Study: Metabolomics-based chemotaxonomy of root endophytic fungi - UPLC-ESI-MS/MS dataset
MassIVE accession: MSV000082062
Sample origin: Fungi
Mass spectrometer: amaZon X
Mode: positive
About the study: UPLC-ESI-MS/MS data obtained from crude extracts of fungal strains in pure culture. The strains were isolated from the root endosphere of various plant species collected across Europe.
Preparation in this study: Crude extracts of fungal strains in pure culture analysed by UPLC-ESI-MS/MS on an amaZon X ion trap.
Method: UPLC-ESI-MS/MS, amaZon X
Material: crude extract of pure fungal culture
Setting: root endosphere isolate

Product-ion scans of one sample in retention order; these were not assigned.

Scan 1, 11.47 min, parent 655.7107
#MZ	Abund
323.039	0.32
343.075	0.24
345.060	0.28
375.056	0.15
456.678	0.26
457.128	1.00
475.139	0.33
510.084	0.20
533.272	0.17
535.260	0.18
538.075	0.76
538.991	0.20
572.975	0.17
601.406	0.17
609.210	0.19
623.281	0.96
625.244	0.31
636.200	0.38
637.266	0.59
638.283	0.20
639.187	0.80
639.396	0.50

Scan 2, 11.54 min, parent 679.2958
#MZ	Abund
328.864	0.03
337.031	0.04
391.907	0.03
461.018	0.18
462.103	0.10
464.869	0.04
478.033	0.04
563.240	0.05
579.079	0.07
580.182	0.03
594.147	0.04
595.071	0.03
597.190	0.56
598.188	0.46
599.002	0.07
599.194	0.05
631.184	0.03
649.362	0.04
660.183	0.03
660.355	0.04
676.289	0.10
677.382	1.00

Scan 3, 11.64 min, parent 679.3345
#MZ	Abund
333.109	0.08
336.001	0.13
364.972	0.12
412.981	0.12
420.995	0.14
422.959	0.09
512.461	0.10
565.209	0.14
599.201	0.10
604.805	0.10
619.215	0.09
634.388	0.09
643.223	0.24
647.296	0.15
648.294	0.18
649.405	0.09
659.369	0.38
660.261	0.29
660.540	0.13
661.246	0.27
662.321	0.09
677.402	1.00

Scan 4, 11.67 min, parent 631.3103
#MZ	Abund
192.951	0.05
197.928	0.03
317.046	0.96
318.042	0.19
319.076	0.26
333.039	0.28
334.060	0.08
335.007	1.00
336.080	0.19
337.089	0.32
351.017	0.04
353.115	0.08
375.013	0.06
415.005	0.04
417.050	0.04
593.360	0.03
595.344	0.04
611.353	0.99
612.312	0.35
613.350	0.87
614.360	0.32
615.332	0.14

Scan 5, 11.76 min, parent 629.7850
#MZ	Abund
192.979	0.01
293.043	0.03
307.095	0.01
315.043	0.05
316.004	0.02
317.051	1.00
318.051	0.19
319.044	0.03
333.057	0.02
334.110	0.02
335.022	0.26
336.054	0.04
337.095	0.02
375.056	0.01
526.837	0.02
527.676	0.02
528.079	0.03
609.243	0.03
610.385	0.09
611.318	0.22
612.398	0.07
613.281	0.06

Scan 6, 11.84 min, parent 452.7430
#MZ	Abund
170.126	0.01
172.192	0.05
173.177	0.01
183.998	0.05
310.225	0.18
311.199	0.05
312.204	1.00
313.203	0.26
369.272	0.01

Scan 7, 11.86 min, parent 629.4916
#MZ	Abund
293.157	0.06
315.011	0.14
316.058	0.13
317.044	1.00
318.003	0.18
318.961	0.08
324.897	0.05
333.072	0.18
333.999	0.08
335.013	0.35
337.036	0.05
351.048	0.07
441.074	0.05
517.209	0.05
527.991	0.06
567.248	0.07
585.228	0.17
593.411	0.05
610.297	0.24
611.344	0.78
612.351	0.47
613.438	0.15

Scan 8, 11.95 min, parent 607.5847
#MZ	Abund
280.928	0.10
299.018	0.22
315.016	0.99
317.014	1.00
320.069	0.10
331.006	0.25
332.063	0.15
333.026	0.11
339.116	0.10
354.880	0.15
381.929	0.15
437.116	0.64
437.917	0.13
438.272	0.12
526.010	0.09
533.116	0.12
560.272	0.11
564.397	0.10
579.428	0.08
588.361	0.17
589.301	0.19
590.354	0.10

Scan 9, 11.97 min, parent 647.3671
#MZ	Abund
266.179	0.10
316.991	0.45
318.028	0.24
319.074	0.17
333.071	0.22
335.092	0.46
336.111	0.18
337.081	0.50
338.043	0.14
349.996	0.18
350.983	0.23
352.031	0.13
353.021	0.32
354.083	0.10
384.955	0.10
440.953	0.24
610.214	0.26
627.276	0.31
628.374	0.39
629.351	1.00
630.387	0.22
631.423	0.14

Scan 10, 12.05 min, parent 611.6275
#MZ	Abund
296.920	0.13
297.934	0.04
298.989	1.00
300.008	0.33
301.041	0.40
315.020	0.15
316.994	0.15
318.001	0.13
318.956	0.05
333.013	0.74
333.976	0.16
335.056	1.00
336.097	0.13
441.173	0.04
462.335	0.04
463.267	0.06
466.835	0.04
527.973	0.04
529.075	0.05
581.358	0.04
592.241	0.04
595.296	0.06

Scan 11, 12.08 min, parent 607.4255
#MZ	Abund
250.867	0.12
269.968	0.14
313.022	0.14
315.084	1.00
316.992	0.26
333.029	0.53
337.096	0.23
437.057	0.13
437.253	0.11
461.084	0.13
465.241	0.17
466.960	0.25
483.022	0.14
523.188	0.24
524.102	0.16
550.316	0.21
551.055	0.12
560.244	0.19
588.306	0.45
589.169	0.39
590.447	0.37
605.337	0.38

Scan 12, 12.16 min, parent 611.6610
#MZ	Abund
252.266	0.17
271.028	0.21
295.017	0.17
297.023	0.29
299.052	0.63
301.065	0.13
308.919	0.16
314.977	1.00
316.095	0.47
316.979	0.40
318.053	0.37
319.084	0.13
333.026	0.28
334.998	0.61
356.386	0.14
411.068	0.13
455.054	0.12
552.553	0.19
574.493	0.13
592.342	0.16
594.306	0.30
595.197	0.23

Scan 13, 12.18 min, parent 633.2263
#MZ	Abund
293.085	0.09
317.019	1.00
317.937	0.16
319.036	0.95
320.094	0.08
330.773	0.09
334.967	0.20
335.958	0.09
337.036	0.65
338.058	0.16
374.990	0.13
376.072	0.09
417.129	0.08
437.032	0.07
586.224	0.12
586.996	0.09
587.251	0.61
588.313	0.08
613.356	0.69
614.250	0.13
614.468	0.10
631.358	0.72

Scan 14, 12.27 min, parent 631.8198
#MZ	Abund
192.943	0.02
317.041	1.00
318.047	0.19
319.046	0.05
333.069	0.05
333.967	0.01
335.034	0.10
336.069	0.04
337.057	0.09
351.041	0.02
571.351	0.04
585.237	0.02
611.349	0.05
612.327	0.03
613.392	0.04
614.239	0.01

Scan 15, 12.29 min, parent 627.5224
#MZ	Abund
266.953	0.04
293.071	0.08
315.078	0.21
316.123	0.04
317.076	1.00
318.084	0.04
331.017	0.05
333.040	0.41
334.071	0.09
335.012	0.19
337.021	0.04
351.058	0.11
437.091	0.05
477.135	0.22
478.112	0.17
479.102	0.20
545.001	0.08
607.315	0.30
608.298	0.15
609.291	0.32
610.390	0.13
611.327	0.52

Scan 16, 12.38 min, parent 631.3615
#MZ	Abund
317.057	1.00
318.005	0.21
319.054	0.20
320.111	0.04
333.057	0.08
334.084	0.02
335.046	0.92
336.091	0.17
337.014	0.11
338.028	0.03
351.062	0.08
352.058	0.03
353.123	0.04
479.089	0.03
571.276	0.04
585.257	0.03
587.253	0.02
611.352	0.27
612.317	0.09
613.399	0.28
614.375	0.07
615.377	0.04

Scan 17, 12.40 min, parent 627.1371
#MZ	Abund
315.059	0.22
316.140	0.03
317.024	0.45
318.147	0.03
331.063	0.07
333.024	0.32
334.015	0.04
335.072	0.19
350.993	0.05
438.216	0.02
439.158	0.13
440.189	0.04
455.086	0.03
484.954	0.02
485.307	0.02
581.306	0.03
607.319	0.39
608.357	0.20
609.309	1.00
610.335	0.37
611.351	0.23
625.358	0.02

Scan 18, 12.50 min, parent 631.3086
#MZ	Abund
293.083	0.06
317.033	0.66
318.034	0.09
319.045	1.00
320.081	0.13
331.092	0.04
333.045	0.23
335.048	0.43
336.049	0.06
336.945	0.04
350.983	0.13
353.058	0.06
459.135	0.03
463.054	0.03
489.156	0.03
571.326	0.08
572.289	0.04
611.284	0.19
612.331	0.09
613.357	0.77
614.383	0.21
615.355	0.09

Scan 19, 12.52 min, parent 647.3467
#MZ	Abund
238.902	0.32
240.031	0.11
317.029	0.24
318.045	0.13
333.059	0.51
335.043	0.52
337.088	0.14
346.944	0.10
351.030	1.00
352.058	0.20
353.058	0.30
354.008	0.14
441.047	0.40
463.142	0.10
481.106	0.22
519.129	0.09
564.048	0.10
592.346	0.12
627.372	0.37
628.266	0.22
629.407	0.43
630.309	0.28

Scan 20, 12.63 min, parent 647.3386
#MZ	Abund
238.923	0.43
317.048	0.34
333.002	0.56
334.977	0.69
336.047	0.33
338.033	0.27
339.057	0.25
350.066	0.29
351.006	1.00
352.992	0.43
385.063	0.90
422.959	0.25
441.063	0.97
442.027	0.50
475.243	0.33
591.306	0.62
592.373	0.27
609.319	0.27
627.309	0.65
628.305	0.25
629.342	0.84
630.492	0.30

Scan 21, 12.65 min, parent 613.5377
#MZ	Abund
255.101	0.26
256.070	0.08
283.166	0.50
284.096	0.13
299.023	0.84
300.060	0.11
301.030	0.43
302.014	0.12
307.139	0.05
317.059	0.30
318.058	0.07
319.014	0.07
335.085	1.00
336.035	0.32
337.101	0.40
338.035	0.11
442.005	0.03
566.143	0.04
585.502	0.05
593.336	0.06
595.292	0.09
597.260	0.06

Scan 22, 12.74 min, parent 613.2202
#MZ	Abund
255.150	0.06
283.014	0.05
299.064	0.16
299.927	0.05
300.971	0.08
303.244	0.06
315.058	0.15
317.051	1.00
318.101	0.21
319.082	0.11
333.044	0.58
334.000	0.24
335.053	0.38
337.070	0.09
418.974	0.05
490.241	0.06
503.059	0.05
567.396	0.06
593.250	0.21
594.394	0.07
595.226	0.08
597.349	0.72

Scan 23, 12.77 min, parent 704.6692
#MZ	Abund
210.013	0.03
231.951	0.14
350.022	1.00
351.010	0.20
351.996	0.07
368.017	0.14
391.908	0.05
406.105	0.03
448.983	0.04
477.104	0.23
478.112	0.04
563.088	0.03
563.457	0.04
565.460	0.03
577.205	0.92
578.249	0.21
669.259	0.03
685.418	0.06
686.252	0.03
686.459	0.03
687.377	0.08
688.457	0.04

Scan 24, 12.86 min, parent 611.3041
#MZ	Abund
283.075	0.06
299.065	0.28
301.031	0.03
315.026	0.44
316.032	0.07
317.060	0.71
318.065	0.16
319.178	0.03
331.949	0.04
333.002	0.89
335.060	1.00
336.037	0.13
336.990	0.03
417.071	0.03
439.094	0.46
440.054	0.11
441.063	0.07
493.023	0.03
591.296	0.11
592.368	0.04
593.084	0.06
595.304	0.24

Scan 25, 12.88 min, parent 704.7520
#MZ	Abund
202.928	0.10
295.147	0.09
318.116	0.10
349.996	0.54
351.063	0.12
366.986	0.09
392.711	0.08
406.138	0.16
450.202	0.11
477.061	0.16
534.258	0.09
545.307	0.09
563.302	0.11
577.207	1.00
578.287	0.21
587.209	0.11
603.296	0.10
604.276	0.17
621.298	0.08
623.104	0.10
659.241	0.09
685.461	0.32

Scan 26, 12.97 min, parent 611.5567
#MZ	Abund
301.067	0.05
302.110	0.02
315.010	0.49
316.032	0.09
317.055	0.18
318.092	0.02
319.048	0.02
331.002	0.01
333.045	1.00
333.999	0.13
335.053	0.06
592.261	0.01
593.327	0.01
595.358	0.01

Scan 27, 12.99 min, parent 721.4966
#MZ	Abund
296.916	0.06
300.897	0.05
364.023	0.05
379.193	0.08
389.143	0.10
397.031	1.00
398.138	0.20
398.990	0.05
411.165	0.05
413.022	0.05
423.022	0.05
426.902	0.05
465.959	0.05
525.116	0.07
561.307	0.05
577.647	0.06
638.266	0.06
639.117	0.16
639.966	0.07
683.335	0.05
703.471	0.09
719.336	0.07

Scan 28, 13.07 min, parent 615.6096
#MZ	Abund
301.051	0.49
302.081	0.10
317.026	0.02
318.118	0.04
318.994	0.12
320.081	0.01
321.022	0.02
333.991	0.01
334.984	0.03
336.136	0.02
337.052	1.00
338.036	0.11
339.062	0.03
596.363	0.02
599.320	0.02

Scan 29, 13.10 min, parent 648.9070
#MZ	Abund
238.920	0.47
317.042	0.16
333.043	0.18
337.030	0.32
346.985	0.15
351.021	0.77
351.988	0.20
353.010	0.44
385.030	0.36
386.070	0.14
441.064	1.00
442.055	0.41
481.133	0.34
537.094	0.11
565.062	0.11
567.175	0.12
591.256	0.35
592.293	0.14
629.342	0.18
631.513	0.20
632.222	0.11
647.325	0.13

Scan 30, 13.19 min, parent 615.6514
#MZ	Abund
282.178	0.07
300.081	0.08
301.047	0.80
317.075	0.11
317.906	0.16
318.977	0.25
334.963	0.13
335.139	0.11
335.988	0.10
336.171	0.10
337.077	1.00
338.038	0.27
360.127	0.31
361.078	0.19
370.976	0.10
561.340	0.07
570.241	0.08
580.209	0.06
596.419	0.07
597.324	0.12
598.365	0.09
598.580	0.07
